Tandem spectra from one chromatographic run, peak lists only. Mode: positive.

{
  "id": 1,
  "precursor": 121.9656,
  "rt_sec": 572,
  "productMz": [121.9672,122.0951,122.0702],
  "intensity": [100.0,23.3,20.8]
}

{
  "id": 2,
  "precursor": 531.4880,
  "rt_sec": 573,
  "productMz": [226.9502,531.4846,90.9782,158.9639,227.9529,162.9947,294.9507,529.3582,529.2701,184.8870,196.8673,362.9245,200.9539,472.2518,394.8809,461.9685,514.8127,251.1228],
  "intensity": [100.0,81.3,24.1,16.8,9.3,8.3,7.7,4.7,4.1,4.0,4.0,4.0,3.9,3.8,3.5,3.3,3.3,3.1]
}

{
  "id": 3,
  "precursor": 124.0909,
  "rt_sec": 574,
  "productMz": [83.0609,84.0590],
  "intensity": [100.0,12.5]
}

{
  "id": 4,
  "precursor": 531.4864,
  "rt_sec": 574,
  "productMz": [531.4877,226.9510,158.9652,90.9780,466.9642,441.8928,529.3153,362.9235,198.9161,464.2209,529.3821,460.9264,360.9633,192.0227,313.0635,509.8392,529.0496,226.9050],
  "intensity": [100.0,18.2,6.0,5.2,2.3,1.9,1.8,1.6,1.5,1.5,1.5,1.4,1.3,1.2,1.2,1.2,1.2,1.1]
}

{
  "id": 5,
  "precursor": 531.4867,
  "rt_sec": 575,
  "productMz": [531.4861,226.9504,90.9774,158.9636,226.8689,132.9856,362.9222,294.9373,226.9156,301.0111,350.8520,453.1622,329.1643,472.2268,495.3749,120.9949,190.9829,412.9933],
  "intensity": [100.0,26.0,6.3,5.1,1.5,1.4,1.2,1.1,1.1,1.1,1.1,1.1,1.0,1.0,1.0,0.9,0.9,0.9]
}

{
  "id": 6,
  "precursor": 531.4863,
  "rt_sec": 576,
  "productMz": [531.4867,226.9531,158.9622,90.9774,227.9563,230.9851,108.0826,135.1136,349.1992,184.8904,190.9019,529.3918,436.4874,193.0621,393.9154,463.4052,222.9139,256.9040],
  "intensity": [100.0,27.7,8.0,5.9,3.5,2.3,1.7,1.5,1.5,1.4,1.4,1.4,1.3,1.2,1.2,1.2,1.2,1.2]
}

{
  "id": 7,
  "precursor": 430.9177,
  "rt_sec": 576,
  "productMz": [226.9518,429.2824,158.9665,429.3195,90.9766,169.0361,294.9312,90.9558,428.2600,123.0529,322.2060,428.2170,428.3059,268.9556,320.3022,320.8636,148.0068,429.2109],
  "intensity": [100.0,37.4,22.0,17.2,16.6,8.5,7.5,7.1,7.1,6.8,6.4,6.4,5.8,5.4,5.4,5.4,5.2,5.2]
}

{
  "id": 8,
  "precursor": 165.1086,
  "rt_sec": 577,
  "productMz": [124.0872,148.0878,125.0708,107.0651,123.0919,147.0928,79.0435,149.0769,152.0482],
  "intensity": [100.0,17.0,10.9,9.5,8.4,5.4,4.9,4.9,4.2]
}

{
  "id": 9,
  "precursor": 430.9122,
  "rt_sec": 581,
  "productMz": [226.9501,158.9631,90.9776,429.2827,226.9184,428.3095,227.9569,162.9954,92.9810,222.9697,261.0627,428.7403,389.1918,250.8913,202.9021,294.9157,386.9795,388.1651],
  "intensity": [100.0,33.8,29.1,13.6,13.3,7.9,6.8,6.5,5.5,5.4,4.9,4.9,4.7,4.4,4.1,4.1,4.1,4.1]
}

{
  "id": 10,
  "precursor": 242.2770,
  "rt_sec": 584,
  "productMz": [85.1013,90.9770,172.9783,210.0882,107.9629,213.9822,175.0347,175.9564,196.8605],
  "intensity": [100.0,22.9,22.9,21.9,20.8,20.8,18.8,18.8,16.7]
}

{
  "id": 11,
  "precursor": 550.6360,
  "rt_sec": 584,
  "productMz": [550.6307,298.3478,299.3487,216.9177,226.9530,538.4185,213.9796,276.0547,548.4055,243.9465,297.3332,363.8685,460.3279,486.9890,168.0311,548.4461,124.0855,203.9407],
  "intensity": [100.0,7.9,3.1,2.2,1.4,1.3,1.2,1.2,1.2,1.1,1.1,1.1,1.1,1.0,1.0,1.0,0.9,0.9]
}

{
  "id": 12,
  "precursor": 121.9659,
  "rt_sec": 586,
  "productMz": [121.9666,104.0494,80.9393],
  "intensity": [100.0,8.4,7.6]
}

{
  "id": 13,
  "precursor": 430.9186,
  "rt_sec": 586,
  "productMz": [226.9541,90.9765,158.9635,429.2834,175.1571,428.3027,152.0069,228.9340,227.9516,233.0394,276.0203,296.0627,429.3202,213.9102,226.8609,316.9679,170.9598,80.9469],
  "intensity": [100.0,35.4,24.7,24.5,7.6,7.6,6.1,6.1,5.9,5.9,5.7,5.7,5.7,5.5,5.5,5.2,5.0,4.8]
}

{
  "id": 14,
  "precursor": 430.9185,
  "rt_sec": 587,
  "productMz": [226.9507,158.9657,429.2857,90.9758,159.0179,429.2487,105.0064,388.1596,423.9755,189.9515,265.0670,295.1060,222.9733,125.0643,218.9185,311.2923,320.8680,360.9910],
  "intensity": [100.0,61.8,30.2,19.5,7.4,6.8,6.2,6.0,6.0,5.4,5.4,5.4,5.2,5.0,5.0,4.8,4.8,4.8]
}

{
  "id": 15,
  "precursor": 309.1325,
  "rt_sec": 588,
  "productMz": [309.1282,307.1441,263.9582,135.0817,161.0885,285.9078,184.8928,270.2684,208.0982,307.2789,260.9511],
  "intensity": [100.0,16.7,14.8,9.8,9.2,8.2,7.9,7.9,7.2,5.6,5.2]
}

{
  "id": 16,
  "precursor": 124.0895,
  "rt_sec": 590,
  "productMz": [124.0868,107.0641],
  "intensity": [100.0,0.5]
}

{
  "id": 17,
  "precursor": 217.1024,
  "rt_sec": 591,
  "productMz": [217.1042,80.9478,90.9747,140.8478,148.1016,150.9280,175.0011,148.9850,82.9484,131.0096],
  "intensity": [100.0,53.9,28.1,9.4,9.4,7.2,7.2,5.8,5.6,4.4]
}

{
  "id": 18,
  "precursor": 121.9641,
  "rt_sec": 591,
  "productMz": [121.9672,83.0609,112.9494],
  "intensity": [100.0,6.9,4.7]
}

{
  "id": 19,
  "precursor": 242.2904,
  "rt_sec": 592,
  "productMz": [90.9771,107.9646,85.1017,87.9837,170.0979,172.9756,228.8977,195.9765,175.9519,160.0704,175.0848,224.2052,130.0431,133.9750],
  "intensity": [100.0,65.9,63.3,35.5,35.5,35.5,32.9,31.7,30.4,27.9,26.6,25.3,21.5,21.5]
}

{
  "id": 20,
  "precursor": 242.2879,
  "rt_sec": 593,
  "productMz": [242.2859,107.9672,195.9708,219.1710,201.1110,90.9756,173.0723,205.0471,212.1263,105.0313,106.9494,209.1538,184.9849],
  "intensity": [100.0,11.4,4.3,3.5,3.3,3.1,2.7,2.7,2.7,2.3,2.3,2.3,1.9]
}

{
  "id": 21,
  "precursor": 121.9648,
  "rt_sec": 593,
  "productMz": [121.9652,122.0947,122.0723,120.9645],
  "intensity": [100.0,61.0,13.3,6.0]
}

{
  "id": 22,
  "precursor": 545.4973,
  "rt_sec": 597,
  "productMz": [545.5009,298.3472,90.9775,430.9822,270.9734,243.9376,242.9172,464.0010,331.9578,91.9830,226.9702,543.3740,235.9639,497.7597,542.4346,543.2651,263.9686,406.8531],
  "intensity": [100.0,25.0,24.3,21.7,17.7,15.2,14.9,14.9,14.1,12.3,12.3,12.3,12.0,12.0,12.0,12.0,11.6,11.6]
}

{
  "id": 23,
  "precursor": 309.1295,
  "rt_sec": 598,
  "productMz": [309.1312,90.9784,231.8465,168.0412,171.0325,123.0792,307.1740,118.9638,91.9790,270.2753,261.1082,155.1160,282.1848,169.0349,222.9713],
  "intensity": [100.0,15.5,10.6,10.2,10.2,7.6,7.6,6.9,6.6,6.6,6.3,5.9,5.9,5.6,5.3]
}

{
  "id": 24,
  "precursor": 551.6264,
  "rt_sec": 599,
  "productMz": [551.6324,298.3475,299.3484,216.9323,443.7965,158.9648,273.1430,548.6232,82.9451,172.9765,343.2266,408.9573,435.0103,505.7182,517.2424,213.0137,217.9233,316.1875],
  "intensity": [100.0,32.4,7.7,3.4,3.4,3.3,3.2,3.1,3.0,3.0,2.7,2.6,2.5,2.5,2.5,2.4,2.4,2.4]
}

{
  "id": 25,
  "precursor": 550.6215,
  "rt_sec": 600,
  "productMz": [550.6280,298.3465,243.9374,299.3459,343.3570,107.9677,216.9230,352.2996,548.3614,155.9237,316.9769,507.3526,545.4904,87.9802,297.9065,339.0114,460.3390,548.6405],
  "intensity": [100.0,11.7,3.4,3.4,1.8,1.8,1.7,1.6,1.4,1.1,1.1,1.1,1.1,1.1,1.1,1.1,1.1,1.1]
}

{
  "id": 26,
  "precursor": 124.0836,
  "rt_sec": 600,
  "productMz": [124.0868,83.0604],
  "intensity": [100.0,1.5]
}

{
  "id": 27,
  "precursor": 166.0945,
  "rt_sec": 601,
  "productMz": [166.0977,124.0869,125.0819,148.0874,126.0165,125.1088,84.0695],
  "intensity": [100.0,79.1,24.4,15.1,6.2,5.5,4.4]
}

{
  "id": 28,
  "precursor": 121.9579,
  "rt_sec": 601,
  "productMz": [82.0657],
  "intensity": [100.0]
}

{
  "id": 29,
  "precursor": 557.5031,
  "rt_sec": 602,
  "productMz": [557.5035,554.3689,226.9488,352.9006,554.3091,533.1741,295.8948,519.0661,258.2419,422.9615,457.2928,305.9683,513.3392,106.9439,147.0032,200.9531,352.8034,491.9981],
  "intensity": [100.0,82.8,79.6,65.6,44.1,41.9,37.6,34.4,33.3,33.3,33.3,30.1,30.1,28.0,28.0,28.0,28.0,28.0]
}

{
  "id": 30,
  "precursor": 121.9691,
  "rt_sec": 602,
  "productMz": [106.0512,105.0680,95.0626],
  "intensity": [100.0,83.3,76.7]
}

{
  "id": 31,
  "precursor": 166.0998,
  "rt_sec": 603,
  "productMz": [166.0992,124.0868,125.0847,125.0693,83.0628,107.0602,85.0393,138.1099,84.0558,135.0537,148.0861],
  "intensity": [100.0,94.2,14.7,6.8,4.9,4.9,4.5,4.5,3.9,3.6,3.2]
}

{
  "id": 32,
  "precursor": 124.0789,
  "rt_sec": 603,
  "productMz": [83.0624,84.0568],
  "intensity": [100.0,36.9]
}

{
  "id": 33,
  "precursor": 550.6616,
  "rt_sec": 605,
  "productMz": [298.3487,226.9553,216.9242,548.6118,140.0630,243.9451,299.3488,463.9677,235.9491,158.9702,467.0306,437.0391,212.9997,296.3239,486.5147,245.0433,215.0052,278.0554],
  "intensity": [100.0,25.8,24.6,24.6,20.6,17.8,16.9,14.5,13.3,12.9,12.9,11.7,11.3,11.3,11.3,10.5,10.1,9.7]
}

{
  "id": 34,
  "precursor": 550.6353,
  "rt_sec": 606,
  "productMz": [550.6298,298.3481,299.3487,226.9519,216.9171,388.1003,547.3620,535.0987,158.9678,548.6081,483.0191,490.8707,414.0399,105.0048,302.8572,227.9420,268.0177,548.4364],
  "intensity": [100.0,11.8,3.4,2.6,2.4,1.6,1.6,1.3,1.2,1.2,1.1,1.1,1.1,1.0,1.0,1.0,0.9,0.9]
}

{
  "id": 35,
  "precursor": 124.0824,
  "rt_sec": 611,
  "productMz": [83.0610,84.0598,84.0831],
  "intensity": [100.0,39.3,30.4]
}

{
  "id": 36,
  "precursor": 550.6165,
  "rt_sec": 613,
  "productMz": [298.3476,299.3494,226.9547,548.3421,296.3320,452.1931,548.5222,549.0261,191.0692,413.8943,80.9509,119.0877,158.9620,453.9543,227.9558,431.2888,530.8281,548.5735],
  "intensity": [100.0,27.2,23.5,23.5,20.9,13.4,13.4,12.7,11.9,11.9,11.2,11.2,11.2,11.2,10.8,10.8,10.8,10.8]
}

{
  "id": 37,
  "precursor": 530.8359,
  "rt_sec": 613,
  "productMz": [226.9508,158.9626,294.9557,226.8861,319.8992,482.8978,157.9812,227.9517,229.0437,90.9783,303.2651,362.9294,394.3177,256.9627,528.3120,228.9558,256.9024,259.0273],
  "intensity": [100.0,11.1,6.0,5.5,5.2,5.1,4.9,4.9,4.9,4.8,4.5,4.5,4.5,4.4,4.4,4.1,4.1,4.1]
}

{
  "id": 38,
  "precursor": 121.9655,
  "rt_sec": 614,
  "productMz": [121.9660,122.0938,122.0716],
  "intensity": [100.0,15.4,8.0]
}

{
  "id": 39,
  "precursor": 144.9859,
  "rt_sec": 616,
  "productMz": [121.9663,131.9608,123.9646],
  "intensity": [100.0,13.1,6.5]
}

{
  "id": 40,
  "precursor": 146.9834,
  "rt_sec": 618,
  "productMz": [123.9638,146.9804,133.9588,121.9609,123.9341],
  "intensity": [100.0,30.6,13.6,4.5,3.8]
}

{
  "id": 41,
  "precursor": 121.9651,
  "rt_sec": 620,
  "productMz": [121.9657,122.0972],
  "intensity": [100.0,74.8]
}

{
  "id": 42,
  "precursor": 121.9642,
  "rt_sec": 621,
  "productMz": [121.9660,122.0933,122.0736,121.0841,122.0308,121.9289],
  "intensity": [100.0,31.6,15.0,8.3,6.7,6.1]
}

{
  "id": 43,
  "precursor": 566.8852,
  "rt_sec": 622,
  "productMz": [226.9524,158.9651,362.9273,282.2801,430.9149,90.9757,564.3847,563.5240,165.0897,283.2639,294.9354,377.1815,296.9987,365.1482,310.3114,460.4553,237.1139,263.0386],
  "intensity": [100.0,46.4,38.9,28.4,17.4,13.2,12.6,12.0,11.7,11.7,11.4,10.5,9.6,9.6,9.3,9.0,8.7,8.7]
}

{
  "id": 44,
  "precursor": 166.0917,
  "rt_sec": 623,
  "productMz": [124.0871,166.0953,125.0773,86.0592,85.0499,149.0738,148.0861],
  "intensity": [100.0,78.7,9.3,4.9,4.7,4.6,3.5]
}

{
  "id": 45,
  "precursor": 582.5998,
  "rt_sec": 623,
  "productMz": [537.5370,282.2794,299.3036,263.9557,281.3024,538.5377,195.9726,90.9737,283.2799,467.9196,233.0210,507.9236,226.9522,419.0552,579.3965,308.9595,515.9921,213.9804],
  "intensity": [100.0,69.4,28.4,27.8,21.8,19.3,17.4,16.2,14.6,13.8,13.2,11.6,10.7,10.2,9.9,8.8,8.8,8.3]
}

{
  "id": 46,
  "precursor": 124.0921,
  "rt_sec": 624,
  "productMz": [107.0591,83.0618,84.0420,84.0569,108.0703],
  "intensity": [100.0,81.5,52.3,43.1,40.0]
}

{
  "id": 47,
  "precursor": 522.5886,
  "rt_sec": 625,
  "productMz": [226.9500,298.3523,147.0153,455.1304,191.0173,385.1965,386.9808,82.9464,287.1351,349.1880,456.9551,330.8153,286.9853,323.0557,135.0011,389.9145,479.1386,478.9021],
  "intensity": [100.0,40.2,38.2,36.3,32.4,32.4,30.4,27.5,27.5,27.5,26.5,25.5,24.5,23.5,22.6,22.6,22.6,21.6]
}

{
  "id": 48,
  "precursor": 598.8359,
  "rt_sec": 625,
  "productMz": [226.9509,158.9634,368.9555,90.9768,504.9222,386.9584,195.9639,263.9545,85.1004,369.9528,217.9523,362.9185,430.9052,520.9521,596.3200,325.0368,416.9685,530.8431],
  "intensity": [100.0,43.6,23.6,21.1,21.1,17.8,13.7,12.9,11.2,11.2,11.0,11.0,9.6,9.6,9.6,9.3,9.3,9.3]
}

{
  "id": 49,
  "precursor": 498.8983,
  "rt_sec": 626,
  "productMz": [226.9512,90.9788,158.9618,227.9587,168.0402,495.8700,170.0347,158.9229,100.1102,362.9233,364.9974,295.0956,299.0420,458.9647,90.9576,227.1264,430.9174,288.9422],
  "intensity": [100.0,22.4,22.4,8.6,8.0,7.1,5.9,5.8,5.6,5.4,5.1,4.7,4.4,4.4,4.2,4.2,4.2,4.1]
}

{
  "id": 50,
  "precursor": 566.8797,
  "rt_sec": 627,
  "productMz": [226.9509,430.9123,362.9278,158.9631,564.3900,90.9778,264.2675,295.9025,549.5620,228.9527,282.2759,310.3126,312.3265,564.6435,361.6772,563.3787,249.0676,295.0992],
  "intensity": [100.0,23.4,22.6,18.5,15.5,13.8,11.9,9.8,8.7,8.5,8.5,8.1,7.4,7.4,7.0,7.0,6.8,6.6]
}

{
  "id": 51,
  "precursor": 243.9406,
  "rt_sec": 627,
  "productMz": [242.2828,107.9671,163.1001,90.9735,179.9775,85.1026,192.9981,204.1472,116.9723,184.9830,181.9810],
  "intensity": [100.0,15.7,7.7,7.4,7.1,6.8,6.8,6.5,6.2,5.9,5.6]
}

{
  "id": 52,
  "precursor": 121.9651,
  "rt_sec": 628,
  "productMz": [121.9657,98.9496,103.9580],
  "intensity": [100.0,13.3,8.9]
}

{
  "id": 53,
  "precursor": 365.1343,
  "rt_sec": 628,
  "productMz": [226.9508,90.9771,365.1372,158.9622,162.9981,228.9571,197.0730,103.9986,251.1349,363.2733,363.2526,160.9677,197.0255,297.1284,363.1807,139.1115,239.0116,317.7967],
  "intensity": [100.0,86.6,72.0,38.6,24.0,12.5,8.7,8.0,7.5,7.1,5.9,5.6,5.6,5.6,5.4,5.2,4.7,4.7]
}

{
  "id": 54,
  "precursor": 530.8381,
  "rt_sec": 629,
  "productMz": [226.9485,90.9777,158.9600,256.9745,195.9688,368.9471,263.9549,325.9547,363.9301,386.9604,483.0224,483.2985,121.0991,216.9163,233.0757,300.9500,216.9684,161.0141],
  "intensity": [100.0,30.0,12.5,9.7,7.7,7.7,6.1,5.4,5.4,4.8,4.8,4.6,4.4,4.3,4.3,4.3,4.1,3.9]
}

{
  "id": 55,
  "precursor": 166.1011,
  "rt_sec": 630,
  "productMz": [166.0976,124.0870,125.0734,125.0863,151.0178,124.1220,84.0460,148.0910,149.0689,126.0687,107.0608],
  "intensity": [100.0,95.5,10.6,7.7,7.0,5.8,4.3,4.3,4.2,3.8,3.0]
}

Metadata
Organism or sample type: Homo sapiens
MS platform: impact
Sample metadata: time: day 18; extract: ethanol-water (9:1); method: C18 reverse phase, ESI positive, Maxis Impact HD; material: feces; clinical group: healthy
Study: Malawi Legume Study
Accession: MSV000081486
